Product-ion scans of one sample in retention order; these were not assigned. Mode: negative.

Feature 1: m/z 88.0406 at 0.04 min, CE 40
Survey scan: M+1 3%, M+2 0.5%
Product m/z|Relative
63.696|0.011
72.071|0.015
75.134|0.012
82.568|0.011
88.041|1.000

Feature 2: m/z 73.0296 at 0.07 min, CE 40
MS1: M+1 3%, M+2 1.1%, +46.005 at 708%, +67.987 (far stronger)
Product m/z|Relative
56.291|1.000

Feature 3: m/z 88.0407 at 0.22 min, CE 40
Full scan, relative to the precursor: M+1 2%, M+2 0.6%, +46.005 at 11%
Product m/z|Relative
70.549|0.014
76.609|0.014
88.041|1.000

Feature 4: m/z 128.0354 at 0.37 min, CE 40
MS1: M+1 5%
Product m/z|Relative
82.030|0.016
128.035|1.000

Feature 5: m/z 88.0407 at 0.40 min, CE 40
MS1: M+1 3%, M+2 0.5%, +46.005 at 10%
Product m/z|Relative
53.705|0.012
67.140|0.014
72.838|0.013
77.570|0.014
88.041|1.000

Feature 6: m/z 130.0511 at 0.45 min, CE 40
Product m/z|Relative
88.041|1.000
130.051|0.190

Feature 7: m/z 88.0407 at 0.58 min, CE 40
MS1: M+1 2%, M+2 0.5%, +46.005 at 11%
Product m/z|Relative
63.491|0.013
88.041|1.000

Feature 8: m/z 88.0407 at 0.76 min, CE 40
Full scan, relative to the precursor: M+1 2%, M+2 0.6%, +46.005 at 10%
Product m/z|Relative
60.340|0.016
61.292|0.012
70.770|0.015
72.275|0.013
73.642|0.015
77.503|0.013
88.041|1.000

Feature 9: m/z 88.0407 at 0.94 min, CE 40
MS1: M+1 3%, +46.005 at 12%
Product m/z|Relative
50.892|0.011
53.402|0.011
55.499|0.012
58.817|0.016
75.324|0.013
80.044|0.014
82.949|0.015
88.041|1.000

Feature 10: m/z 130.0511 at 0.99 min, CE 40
Product m/z|Relative
88.041|1.000
130.051|0.256

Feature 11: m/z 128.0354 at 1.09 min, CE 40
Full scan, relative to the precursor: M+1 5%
Product m/z|Relative
82.030|0.025
128.036|1.000

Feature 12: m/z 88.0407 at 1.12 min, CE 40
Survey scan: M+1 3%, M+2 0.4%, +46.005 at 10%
Product m/z|Relative
70.882|0.013
82.203|0.014
88.041|1.000

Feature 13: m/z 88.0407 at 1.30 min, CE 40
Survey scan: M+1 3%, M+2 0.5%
Product m/z|Relative
63.738|0.015
65.843|0.015
79.722|0.015
88.041|1.000

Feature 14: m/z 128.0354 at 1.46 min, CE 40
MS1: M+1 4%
Product m/z|Relative
82.030|0.014
128.035|1.000

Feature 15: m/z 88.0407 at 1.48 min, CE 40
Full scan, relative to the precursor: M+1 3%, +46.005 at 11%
Product m/z|Relative
57.022|0.013
61.739|0.013
75.732|0.016
88.041|1.000

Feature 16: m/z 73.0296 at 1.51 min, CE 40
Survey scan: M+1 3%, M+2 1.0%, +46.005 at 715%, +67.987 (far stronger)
Product m/z|Relative
72.314|1.000

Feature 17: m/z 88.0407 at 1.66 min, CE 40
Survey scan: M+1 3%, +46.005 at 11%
Product m/z|Relative
70.491|0.013
85.413|0.015
88.041|1.000

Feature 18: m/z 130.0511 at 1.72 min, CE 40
Product m/z|Relative
88.041|1.000
130.051|0.250

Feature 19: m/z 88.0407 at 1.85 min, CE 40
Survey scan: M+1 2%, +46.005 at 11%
Product m/z|Relative
73.916|0.013
81.901|0.013
88.041|1.000

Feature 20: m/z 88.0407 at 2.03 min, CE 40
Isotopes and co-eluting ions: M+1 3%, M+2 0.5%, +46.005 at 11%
Product m/z|Relative
55.779|0.012
76.518|0.015
88.041|1.000

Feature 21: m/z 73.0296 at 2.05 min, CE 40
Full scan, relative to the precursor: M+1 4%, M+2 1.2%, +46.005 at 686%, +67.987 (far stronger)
Product m/z|Relative
69.166|1.000

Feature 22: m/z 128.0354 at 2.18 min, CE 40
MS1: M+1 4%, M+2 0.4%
Product m/z|Relative
51.066|0.012
128.035|1.000

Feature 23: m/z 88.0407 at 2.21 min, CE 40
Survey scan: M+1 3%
Product m/z|Relative
52.467|0.012
65.567|0.011
66.511|0.011
73.439|0.012
88.041|1.000

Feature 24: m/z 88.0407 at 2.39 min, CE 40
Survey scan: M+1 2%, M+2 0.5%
Product m/z|Relative
55.171|0.012
55.700|0.012
59.057|0.011
61.515|0.015
88.041|1.000

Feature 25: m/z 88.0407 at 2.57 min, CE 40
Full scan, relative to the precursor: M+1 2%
Product m/z|Relative
53.330|0.014
54.978|0.011
76.745|0.012
88.041|1.000

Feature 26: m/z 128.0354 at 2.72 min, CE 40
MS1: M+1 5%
Product m/z|Relative
82.030|0.031
128.036|1.000

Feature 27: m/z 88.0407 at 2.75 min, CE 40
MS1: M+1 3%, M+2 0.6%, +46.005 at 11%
Product m/z|Relative
50.967|0.013
77.448|0.014
88.041|1.000

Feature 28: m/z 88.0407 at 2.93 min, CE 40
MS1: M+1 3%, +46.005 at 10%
Product m/z|Relative
63.400|0.014
82.957|0.014
88.041|1.000

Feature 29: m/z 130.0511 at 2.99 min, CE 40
Product m/z|Relative
88.041|1.000
130.051|0.250

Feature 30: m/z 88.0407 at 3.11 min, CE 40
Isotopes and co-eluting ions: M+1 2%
Product m/z|Relative
75.547|0.011
77.975|0.011
80.415|0.012
88.041|1.000

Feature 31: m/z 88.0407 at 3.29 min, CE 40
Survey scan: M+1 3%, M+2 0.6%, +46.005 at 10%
Product m/z|Relative
56.317|0.014
57.171|0.011
57.860|0.014
60.861|0.014
74.590|0.011
85.428|0.013
88.041|1.000

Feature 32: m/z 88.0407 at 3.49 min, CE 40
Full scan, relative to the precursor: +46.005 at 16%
Product m/z|Relative
61.966|0.010
67.122|0.011
88.041|1.000

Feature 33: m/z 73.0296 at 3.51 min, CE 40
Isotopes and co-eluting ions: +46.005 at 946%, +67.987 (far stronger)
Product m/z|Relative
64.249|1.000

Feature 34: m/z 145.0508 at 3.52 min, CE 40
Product m/z|Relative
51.693|0.677
53.220|0.736
55.297|0.628
64.127|0.642
66.946|0.781
76.583|0.665
136.211|1.000

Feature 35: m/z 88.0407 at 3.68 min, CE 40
Product m/z|Relative
50.001|0.010
88.041|1.000

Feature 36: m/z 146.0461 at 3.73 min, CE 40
Product m/z|Relative
52.086|0.968
77.942|1.000

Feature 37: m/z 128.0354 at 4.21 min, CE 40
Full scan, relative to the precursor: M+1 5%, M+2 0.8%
Product m/z|Relative
82.030|0.030
128.035|1.000

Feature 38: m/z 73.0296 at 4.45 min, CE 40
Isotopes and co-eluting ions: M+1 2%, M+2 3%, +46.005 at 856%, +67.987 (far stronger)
Product m/z|Relative
72.180|1.000

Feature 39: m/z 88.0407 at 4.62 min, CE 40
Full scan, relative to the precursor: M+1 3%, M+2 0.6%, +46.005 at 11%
Product m/z|Relative
56.335|0.012
58.584|0.012
67.039|0.016
88.041|1.000

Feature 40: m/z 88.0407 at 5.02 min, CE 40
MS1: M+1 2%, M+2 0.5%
Product m/z|Relative
55.037|0.013
71.014|0.019
88.041|1.000

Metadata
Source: Mus musculus
MS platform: Thermo Q Exactive Orbitrap
Genotype: control (Arg1fl/fl)
Material: tumor interstitial fluid (pancreatic ductal adenocarcinoma)
Run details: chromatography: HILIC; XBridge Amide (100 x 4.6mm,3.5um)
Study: HPLC-MS-MS analysis amino acid levels in PDAC IF samples upon arginase inhibition
